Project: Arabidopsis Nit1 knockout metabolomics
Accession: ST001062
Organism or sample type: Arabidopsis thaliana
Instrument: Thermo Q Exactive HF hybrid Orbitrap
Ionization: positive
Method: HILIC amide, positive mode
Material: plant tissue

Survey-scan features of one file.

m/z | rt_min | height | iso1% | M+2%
147.117 | 2.57 | 8.2e5 | - | -
425.157 | 2.57 | 5.8e5 | 20 | -
167.107 | 2.57 | 5.8e5 | - | -
128.143 | 2.58 | 3.2e6 | 10 | -
237.112 | 2.58 | 3.1e6 | 14 | -
417.133 | 2.58 | 3.1e6 | 23 | -
61.040 | 2.58 | 2.1e6 | - | -
189.127 | 2.58 | 1.3e6 | 12 | -
234.134 | 2.58 | 8.7e5 | - | -
123.080 | 2.58 | 8.5e5 | - | -
221.117 | 2.58 | 6.8e5 | 16 | -
310.132 | 2.58 | 6.4e5 | - | -
321.108 | 2.58 | 5.3e5 | - | -
146.060 | 2.60 | 1.0e6 | - | -
103.399 | 2.60 | 5.7e5 | - | -
100.879 | 2.60 | 5.6e5 | - | -
146.118 | 2.61 | 3.3e6 | 9 | -
74.097 | 2.61 | 9.7e5 | - | -
214.101 | 2.61 | 6.1e5 | - | -
105.049 | 2.61 | 5.5e5 | - | -
375.330 | 2.62 | 3.6e6 | 23 | -
371.207 | 2.62 | 1.7e6 | - | -
359.170 | 2.62 | 1.6e6 | 19 | -
336.108 | 2.62 | 1.4e6 | 15 | -
387.122 | 2.62 | 1.1e6 | 17 | -
318.098 | 2.62 | 6.0e5 | - | -
125.107 | 2.62 | 5.6e5 | - | -
130.065 | 2.63 | 2.5e6 | 10 | -
133.101 | 2.64 | 7.1e5 | - | -
350.218 | 2.65 | 1.6e6 | 23 | -
116.071 | 2.65 | 1.4e6 | - | -
197.117 | 2.65 | 9.6e5 | 14 | -
124.087 | 2.65 | 9.4e5 | - | -
342.213 | 2.65 | 7.0e5 | - | -
252.109 | 2.65 | 6.8e5 | - | -
130.065 | 2.67 | 3.1e6 | - | -
288.144 | 2.67 | 2.9e6 | - | -
170.081 | 2.67 | 1.1e6 | - | -
176.147 | 2.68 | 7.6e5 | - | -
83.060 | 2.70 | 1.4e6 | - | -
207.077 | 2.71 | 2.8e6 | 11 | -
132.102 | 2.71 | 1.5e6 | - | -
247.108 | 2.72 | 4.4e6 | 14 | -
128.053 | 2.72 | 3.3e6 | - | -
103.058 | 2.72 | 1.3e6 | - | -
205.123 | 2.72 | 8.1e5 | - | -
181.086 | 2.72 | 6.3e5 | - | -
114.055 | 2.72 | 5.8e5 | - | -
118.065 | 2.72 | 2.1e6 | - | -
88.112 | 2.73 | 2.7e6 | - | -
260.062 | 2.73 | 1.2e6 | - | -
266.160 | 2.74 | 8.3e5 | - | -
173.071 | 2.74 | 8.0e5 | 15 | -
278.124 | 2.74 | 7.8e5 | - | -
239.128 | 2.74 | 6.3e5 | - | -
227.091 | 2.74 | 5.7e5 | - | -
352.151 | 2.75 | 3.9e6 | 16 | -
245.096 | 2.75 | 8.1e5 | - | -
80.134 | 2.75 | 2.2e6 | - | -
192.051 | 2.75 | 1.3e6 | - | -
341.171 | 2.75 | 1.2e6 | 23 | -
137.060 | 2.75 | 7.0e5 | - | -
231.044 | 2.75 | 6.0e5 | - | -
360.114 | 2.76 | 5.8e5 | - | -
116.107 | 2.77 | 6.3e5 | - | -
214.078 | 2.78 | 7.4e5 | - | -
214.080 | 2.78 | 6.9e5 | - | -
178.090 | 2.79 | 4.3e6 | - | -
387.202 | 2.79 | 2.3e6 | - | -
156.138 | 2.79 | 2.1e6 | 10 | -
111.092 | 2.79 | 1.7e6 | - | -
274.092 | 2.79 | 1.7e6 | - | -
161.063 | 2.79 | 1.5e6 | 8 | -
92.037 | 2.79 | 1.3e6 | - | -
282.155 | 2.79 | 5.6e5 | - | -
399.122 | 2.79 | 5.3e5 | - | -
270.097 | 2.79 | 5.3e5 | - | -
113.107 | 2.80 | 1.1e6 | - | -
118.123 | 2.82 | 2.6e6 | 8 | -
114.128 | 2.83 | 4.1e6 | 7 | -
508.154 | 2.83 | 4.0e6 | 31 | -
183.065 | 2.83 | 2.2e6 | - | -
362.145 | 2.83 | 2.1e6 | 17 | -
223.133 | 2.83 | 1.8e6 | 13 | -
139.915 | 2.83 | 1.7e6 | - | -
280.103 | 2.83 | 1.4e6 | - | -
92.037 | 2.83 | 9.9e5 | - | -
245.066 | 2.83 | 7.2e5 | - | -
160.076 | 2.83 | 7.1e5 | - | -
148.060 | 2.83 | 5.9e5 | - | -
123.941 | 2.83 | 5.6e5 | - | -
221.117 | 2.83 | 5.5e5 | - | -
298.186 | 2.84 | 4.0e6 | 13 | -
111.092 | 2.84 | 2.9e6 | 6 | -
401.138 | 2.84 | 2.6e6 | 17 | -
418.207 | 2.84 | 2.5e6 | 23 | -
398.138 | 2.84 | 2.3e6 | 18 | -
281.160 | 2.84 | 1.6e6 | 11 | -
119.107 | 2.84 | 1.5e6 | - | -
479.147 | 2.84 | 8.8e5 | - | -
219.059 | 2.84 | 7.5e5 | - | -
354.068 | 2.84 | 7.1e5 | - | -
384.112 | 2.84 | 6.4e5 | - | -
354.101 | 2.84 | 5.4e5 | 28 | -
111.092 | 2.86 | 2.0e6 | - | -
97.076 | 2.86 | 1.6e6 | - | -
189.048 | 2.89 | 2.6e6 | 10 | -
351.101 | 2.89 | 1.3e6 | 18 | -
388.200 | 2.89 | 9.3e5 | 15 | -
142.098 | 2.90 | 1.2e6 | - | -
300.199 | 2.90 | 5.9e5 | - | -
130.050 | 2.91 | 4.5e6 | - | -
478.144 | 2.91 | 3.6e6 | - | -
376.197 | 2.91 | 3.5e6 | 19 | -
322.077 | 2.91 | 3.1e6 | - | -
310.150 | 2.91 | 7.2e5 | - | -
296.171 | 2.91 | 7.0e5 | - | -
200.092 | 2.91 | 5.4e5 | - | -
225.055 | 2.93 | 9.1e5 | - | -
219.113 | 2.93 | 1.6e6 | - | -
202.086 | 2.94 | 5.7e5 | - | -
225.052 | 2.94 | 5.5e5 | - | -
130.086 | 2.96 | 4.2e6 | 14 | -
190.108 | 2.96 | 7.2e5 | - | -
221.009 | 2.96 | 6.5e5 | - | -
811.205 | 2.96 | 6.1e5 | 22 | -
226.006 | 2.96 | 5.9e5 | - | -
88.076 | 2.97 | 3.0e6 | - | -
119.049 | 2.97 | 2.7e6 | 10 | -
91.054 | 2.97 | 2.4e6 | 5 | -
347.061 | 2.97 | 2.1e6 | 13 | -
124.087 | 2.97 | 1.7e6 | - | -
795.232 | 2.97 | 1.7e6 | 37 | -
192.042 | 2.97 | 1.6e6 | - | -
453.155 | 2.97 | 9.1e5 | - | -
101.037 | 2.97 | 8.9e5 | - | -
790.276 | 2.97 | 7.7e5 | - | -
224.068 | 2.97 | 7.4e5 | - | -
85.029 | 2.97 | 5.9e5 | - | -
181.086 | 2.97 | 5.5e5 | - | -
598.250 | 2.99 | 2.0e6 | 28 | -
380.104 | 2.99 | 1.7e6 | 31 | -
568.239 | 2.99 | 1.7e6 | 33 | -
366.212 | 2.99 | 1.3e6 | 11 | -
179.070 | 2.99 | 1.0e6 | - | -
229.260 | 2.99 | 7.7e5 | - | -
193.050 | 2.99 | 7.1e5 | - | -
265.107 | 2.99 | 6.6e5 | - | -
149.024 | 2.99 | 6.0e5 | - | -
101.039 | 2.99 | 5.9e5 | - | -
400.106 | 3.00 | 2.7e6 | 20 | -
180.087 | 3.00 | 1.4e6 | - | -
92.037 | 3.00 | 1.2e6 | - | -
97.029 | 3.00 | 9.8e5 | - | -
242.103 | 3.00 | 9.6e5 | - | -
342.212 | 3.00 | 5.9e5 | - | -
338.181 | 3.00 | 5.8e5 | - | -
205.086 | 3.00 | 5.7e5 | - | -
539.232 | 3.00 | 2.4e6 | - | -
417.133 | 3.00 | 1.1e6 | 17 | -
210.053 | 3.00 | 5.5e5 | - | -
214.078 | 3.03 | 7.0e5 | - | -
145.079 | 3.03 | 4.3e6 | - | -
60.081 | 3.04 | 4.2e6 | 7 | -
88.076 | 3.05 | 3.0e6 | 6 | -
343.088 | 3.05 | 2.6e6 | - | -
129.102 | 3.05 | 2.3e6 | - | -
124.087 | 3.05 | 1.9e6 | 9 | -
175.076 | 3.05 | 1.6e6 | 11 | -
141.041 | 3.05 | 1.4e6 | - | -
84.044 | 3.05 | 1.0e6 | - | -
235.097 | 3.05 | 9.1e5 | - | -
137.060 | 3.05 | 8.3e5 | - | -
123.941 | 3.05 | 6.2e5 | - | -
540.234 | 3.05 | 6.2e5 | - | -
197.117 | 3.05 | 5.8e5 | - | -
240.866 | 3.05 | 5.3e5 | - | -
130.050 | 3.05 | 4.5e6 | - | -
370.096 | 3.05 | 3.2e6 | 20 | 6
341.139 | 3.05 | 9.8e5 | 23 | -
192.069 | 3.05 | 6.7e5 | - | -
176.038 | 3.05 | 6.0e5 | - | -
139.915 | 3.06 | 1.7e6 | - | -
289.056 | 3.06 | 1.6e6 | 14 | -
130.065 | 3.06 | 1.3e6 | - | -
204.113 | 3.06 | 7.6e5 | - | -
296.170 | 3.06 | 7.3e5 | - | -
336.108 | 3.06 | 6.4e5 | - | -
404.228 | 3.07 | 4.6e6 | 21 | -
225.148 | 3.07 | 3.5e6 | 13 | -
95.086 | 3.07 | 2.9e6 | 7 | -
135.117 | 3.07 | 2.6e6 | 13 | -
149.096 | 3.07 | 1.9e6 | 11 | -
343.132 | 3.07 | 1.7e6 | 18 | -
163.112 | 3.07 | 1.7e6 | 14 | 12
189.127 | 3.07 | 1.6e6 | 17 | -
123.080 | 3.07 | 9.4e5 | - | -
119.086 | 3.07 | 7.6e5 | - | -
350.093 | 3.07 | 7.5e5 | - | -
113.060 | 3.07 | 7.3e5 | - | -
179.143 | 3.07 | 7.1e5 | - | -
563.224 | 3.07 | 5.6e5 | 34 | -
118.123 | 3.08 | 1.6e6 | - | -
161.133 | 3.08 | 1.6e6 | 15 | -
195.065 | 3.08 | 9.0e5 | - | -
145.052 | 3.08 | 6.7e5 | - | -
343.107 | 3.08 | 1.7e6 | - | -
344.100 | 3.08 | 8.6e5 | - | -
432.259 | 3.08 | 7.2e5 | - | -
104.399 | 3.09 | 1.6e6 | - | -
425.157 | 3.09 | 1.3e6 | - | -
359.131 | 3.09 | 1.1e6 | - | -
102.821 | 3.10 | 2.7e6 | - | -
92.037 | 3.10 | 1.3e6 | - | -
112.157 | 3.10 | 1.2e6 | - | -
103.220 | 3.10 | 5.8e5 | - | -
416.433 | 3.10 | 3.5e6 | - | -
279.259 | 3.10 | 1.1e6 | - | -
236.074 | 3.11 | 7.2e5 | - | -
102.822 | 3.12 | 3.1e6 | - | -
105.417 | 3.12 | 3.1e6 | - | -
216.095 | 3.13 | 6.7e5 | - | -
77.039 | 3.13 | 6.1e5 | - | -
103.815 | 3.14 | 1.3e6 | - | -
149.096 | 3.14 | 1.4e6 | - | -
388.205 | 3.14 | 1.1e6 | - | -
179.143 | 3.14 | 7.2e5 | - | -
359.131 | 3.15 | 1.4e6 | - | -
445.255 | 3.15 | 8.7e5 | - | -
432.259 | 3.15 | 7.9e5 | - | -
192.160 | 3.15 | 5.9e5 | - | -
147.044 | 3.16 | 7.0e5 | - | -
77.039 | 3.16 | 5.7e5 | - | -
102.103 | 3.16 | 1.0e6 | - | -
242.087 | 3.16 | 8.8e5 | - | -
129.102 | 3.17 | 2.9e6 | - | -
350.093 | 3.17 | 1.5e6 | - | -
92.037 | 3.17 | 1.4e6 | - | -
351.101 | 3.17 | 1.3e6 | - | -
161.133 | 3.17 | 1.3e6 | - | -
133.079 | 3.17 | 1.0e6 | - | -
116.071 | 3.17 | 6.8e5 | - | -
123.941 | 3.17 | 6.3e5 | - | -
368.128 | 3.17 | 5.8e5 | - | -
120.084 | 3.18 | 3.8e6 | - | -
175.060 | 3.18 | 3.7e6 | 10 | -
214.101 | 3.18 | 6.2e5 | - | -
210.097 | 3.18 | 6.1e5 | - | -
222.127 | 3.18 | 5.3e5 | - | -
86.097 | 3.19 | 3.7e6 | 6 | -
373.128 | 3.19 | 8.1e5 | - | -
133.076 | 3.20 | 8.1e5 | - | -
214.078 | 3.21 | 7.3e5 | - | -
217.089 | 3.21 | 5.3e5 | - | -
268.264 | 3.22 | 2.0e6 | 22 | -
149.043 | 3.22 | 2.1e6 | - | -
241.143 | 3.22 | 1.0e6 | 15 | -
223.133 | 3.22 | 9.8e5 | - | -
224.077 | 3.22 | 6.4e5 | - | -
88.076 | 3.24 | 3.0e6 | - | -
222.043 | 3.25 | 9.6e5 | - | -
219.124 | 3.25 | 6.2e5 | - | -
133.032 | 3.25 | 1.1e6 | - | -
88.076 | 3.27 | 2.7e6 | - | -
83.060 | 3.27 | 2.0e6 | 3 | -
83.086 | 3.27 | 1.2e6 | - | -
486.234 | 3.27 | 1.2e6 | 22 | -
366.212 | 3.27 | 7.9e5 | 11 | -
486.306 | 3.27 | 6.1e5 | - | -
151.042 | 3.28 | 2.8e6 | 5 | 7
289.056 | 3.28 | 1.6e6 | 13 | -
418.207 | 3.28 | 1.4e6 | - | -
225.071 | 3.28 | 1.3e6 | - | -
174.103 | 3.28 | 1.2e6 | - | -
196.097 | 3.28 | 1.1e6 | 8 | -
370.122 | 3.28 | 8.1e5 | - | -
163.075 | 3.28 | 5.4e5 | - | -
69.045 | 3.28 | 1.7e6 | - | -
286.274 | 3.28 | 1.2e6 | - | -
214.102 | 3.30 | 5.9e5 | - | -
69.045 | 3.31 | 4.6e6 | 4 | -
196.064 | 3.31 | 3.9e6 | - | -
90.055 | 3.31 | 6.0e5 | - | -
369.118 | 3.32 | 4.1e6 | - | -
282.155 | 3.32 | 2.8e6 | 14 | -
202.107 | 3.32 | 2.2e6 | - | -
184.097 | 3.32 | 7.7e5 | - | -
221.116 | 3.32 | 6.8e5 | - | -
133.032 | 3.33 | 3.7e6 | - | -
302.124 | 3.33 | 5.7e5 | - | -
86.060 | 3.34 | 1.6e6 | - | -
103.075 | 3.34 | 1.3e6 | - | -
242.103 | 3.34 | 5.5e5 | - | -
386.121 | 3.37 | 4.4e6 | - | -
432.187 | 3.37 | 4.0e6 | 20 | 2
147.044 | 3.37 | 3.2e6 | 11 | -
409.111 | 3.37 | 3.1e6 | 23 | -
347.061 | 3.37 | 3.0e6 | 17 | -
86.060 | 3.37 | 2.8e6 | 4 | -
118.065 | 3.37 | 2.1e6 | - | -
119.049 | 3.37 | 1.8e6 | - | -
91.054 | 3.37 | 1.5e6 | - | -
139.075 | 3.37 | 8.0e5 | - | -
97.029 | 3.37 | 6.9e5 | - | -
795.232 | 3.38 | 9.2e5 | 35 | -
180.087 | 3.38 | 8.2e5 | - | -
128.082 | 3.39 | 2.6e6 | - | -
135.117 | 3.40 | 2.3e6 | 14 | -
225.087 | 3.40 | 1.5e6 | - | -
174.076 | 3.40 | 1.3e6 | 8 | -
193.050 | 3.40 | 9.2e5 | - | -
209.154 | 3.40 | 9.1e5 | - | -
355.103 | 3.40 | 8.2e5 | 13 | -
192.042 | 3.40 | 7.9e5 | - | -
184.145 | 3.40 | 7.3e5 | - | -
165.128 | 3.40 | 7.3e5 | - | -
224.068 | 3.40 | 6.5e5 | - | -
85.028 | 3.40 | 6.2e5 | - | -
161.133 | 3.41 | 2.2e6 | - | -
163.112 | 3.41 | 2.1e6 | 14 | -
425.157 | 3.41 | 1.7e6 | 23 | -
92.037 | 3.41 | 1.1e6 | - | -
225.096 | 3.41 | 5.6e5 | - | -
95.086 | 3.42 | 3.7e6 | 7 | -
148.061 | 3.42 | 1.6e6 | 5 | -
445.255 | 3.42 | 2.0e6 | 21 | -
123.081 | 3.42 | 1.2e6 | 5 | -
432.259 | 3.42 | 1.0e6 | - | -
119.086 | 3.42 | 1.0e6 | - | -
508.154 | 3.42 | 9.5e5 | - | -
179.143 | 3.42 | 9.5e5 | - | -
113.060 | 3.42 | 8.3e5 | - | -
149.096 | 3.44 | 2.5e6 | 10 | 3
107.086 | 3.44 | 5.9e5 | - | -
104.071 | 3.45 | 2.9e6 | - | -
388.205 | 3.45 | 1.8e6 | 11 | -
164.092 | 3.45 | 7.9e5 | - | -
88.076 | 3.45 | 3.0e6 | - | -
359.131 | 3.45 | 1.9e6 | 12 | -
106.050 | 3.45 | 7.6e5 | - | -
224.893 | 3.45 | 7.0e5 | - | -
118.065 | 3.46 | 2.0e6 | - | -
84.044 | 3.47 | 1.5e6 | - | -
176.038 | 3.47 | 9.4e5 | - | -
508.218 | 3.47 | 8.1e5 | 39 | -
195.065 | 3.47 | 5.8e5 | - | -
380.060 | 3.47 | 5.3e5 | - | -
189.114 | 3.47 | 9.2e5 | - | -
782.569 | 3.51 | 3.4e6 | 46 | 25
189.127 | 3.51 | 2.5e6 | 15 | -
282.155 | 3.51 | 2.3e6 | 12 | -
268.139 | 3.51 | 1.5e6 | - | -
241.144 | 3.51 | 1.3e6 | 13 | -
192.050 | 3.51 | 8.6e5 | - | -
325.844 | 3.51 | 8.6e5 | - | -
478.144 | 3.51 | 8.1e5 | 31 | -
123.941 | 3.51 | 7.0e5 | - | -
141.913 | 3.51 | 7.0e5 | - | -
103.075 | 3.51 | 6.7e5 | - | -
344.134 | 3.51 | 6.0e5 | - | -
305.150 | 3.51 | 5.6e5 | 23 | -
321.145 | 3.51 | 5.4e5 | 25 | -
538.229 | 3.51 | 4.6e6 | 28 | 7
146.064 | 3.51 | 3.9e6 | - | -
175.076 | 3.51 | 9.1e5 | 11 | -
568.239 | 3.51 | 7.4e5 | 28 | -
341.139 | 3.51 | 5.7e5 | 29 | -
118.065 | 3.54 | 2.0e6 | - | -
84.044 | 3.55 | 1.3e6 | - | -
598.250 | 3.55 | 7.9e5 | 29 | -
106.050 | 3.55 | 6.6e5 | - | -
146.063 | 3.56 | 4.0e6 | - | -
378.176 | 3.56 | 1.3e6 | 19 | -
120.045 | 3.56 | 8.8e5 | - | -
139.915 | 3.59 | 4.6e6 | - | -
147.065 | 3.60 | 8.6e5 | - | -
60.064 | 3.60 | 6.2e5 | - | -
296.098 | 3.61 | 1.7e6 | - | -
341.818 | 3.61 | 1.1e6 | - | -
111.092 | 3.61 | 5.5e5 | - | -
240.866 | 3.62 | 2.3e6 | - | -
210.061 | 3.62 | 6.8e5 | - | -
118.065 | 3.63 | 2.3e6 | - | -
104.107 | 3.63 | 2.1e6 | - | -
184.061 | 3.64 | 3.8e6 | 10 | -
131.053 | 3.64 | 2.9e6 | - | -
324.111 | 3.64 | 2.7e6 | - | -
84.044 | 3.64 | 1.5e6 | - | -
103.058 | 3.64 | 9.8e5 | - | -
758.569 | 3.65 | 3.6e6 | 37 | 13
171.138 | 3.65 | 2.5e6 | 9 | -
160.076 | 3.65 | 2.2e6 | 12 | -
764.543 | 3.65 | 2.0e6 | 42 | 26
856.524 | 3.65 | 1.8e6 | - | -
130.065 | 3.65 | 1.4e6 | - | -
368.228 | 3.65 | 1.4e6 | 19 | -
159.044 | 3.65 | 1.4e6 | 9 | -
274.092 | 3.65 | 1.3e6 | 13 | -
229.144 | 3.65 | 1.3e6 | - | -
135.117 | 3.65 | 1.2e6 | - | -
